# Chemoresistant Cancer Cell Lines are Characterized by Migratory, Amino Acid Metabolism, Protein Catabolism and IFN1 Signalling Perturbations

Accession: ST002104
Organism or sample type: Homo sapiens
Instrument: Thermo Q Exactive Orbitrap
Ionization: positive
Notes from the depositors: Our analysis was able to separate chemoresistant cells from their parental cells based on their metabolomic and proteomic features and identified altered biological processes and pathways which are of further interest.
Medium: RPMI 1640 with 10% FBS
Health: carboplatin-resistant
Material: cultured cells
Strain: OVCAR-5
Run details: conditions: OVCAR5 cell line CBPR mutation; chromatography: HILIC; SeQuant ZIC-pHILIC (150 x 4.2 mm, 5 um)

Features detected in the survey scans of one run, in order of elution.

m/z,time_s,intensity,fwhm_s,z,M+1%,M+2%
413.288,798,7.1e5,18,-,-,-
210.017,798,6.7e5,14,-,-,-
279.159,798,6.0e5,34,-,-,-
315.043,798,5.6e5,33,-,-,-
403.148,798,5.5e5,10,-,-,-
282.118,799,2.7e6,15,1,18,-
147.076,799,8.8e5,10,-,-,-
506.707,799,7.9e5,30,-,-,-
195.106,799,6.5e5,23,-,-,-
209.165,799,6.2e5,21,-,-,-
326.863,799,5.6e5,15,-,-,-
322.827,799,5.4e5,8,-,-,-
95.060,800,1.1e6,46,-,-,-
188.056,800,7.9e5,7,-,-,-
193.095,800,5.6e5,10,-,-,-
401.214,800,5.4e5,13,-,-,-
877.381,801,9.1e5,7,-,-,-
395.215,801,6.3e5,14,-,-,-
178.086,801,9.9e5,75,-,-,-
206.066,801,8.3e5,11,-,-,-
176.092,802,1.2e6,26,-,-,-
144.935,802,1.0e6,22,-,-,-
341.101,803,1.2e6,15,-,-,-
236.150,803,1.2e6,9,-,-,-
117.066,803,6.7e5,15,-,-,-
294.118,804,2.2e6,14,-,-,-
950.599,804,1.0e6,13,-,-,-
950.819,805,1.2e6,10,-,-,-
351.158,805,8.5e5,17,-,-,-
212.062,806,1.3e6,15,-,-,-
212.135,806,1.3e6,9,-,-,-
332.147,806,1.1e6,15,-,-,-
830.043,806,8.2e5,15,-,-,-
315.158,806,7.5e5,23,-,-,-
322.867,806,5.8e5,22,-,-,-
180.095,806,5.6e5,10,-,-,-
124.087,807,8.8e5,28,-,-,-
272.134,808,1.9e6,12,-,-,-
212.068,808,1.3e6,27,-,-,-
375.198,808,7.6e5,15,-,-,-
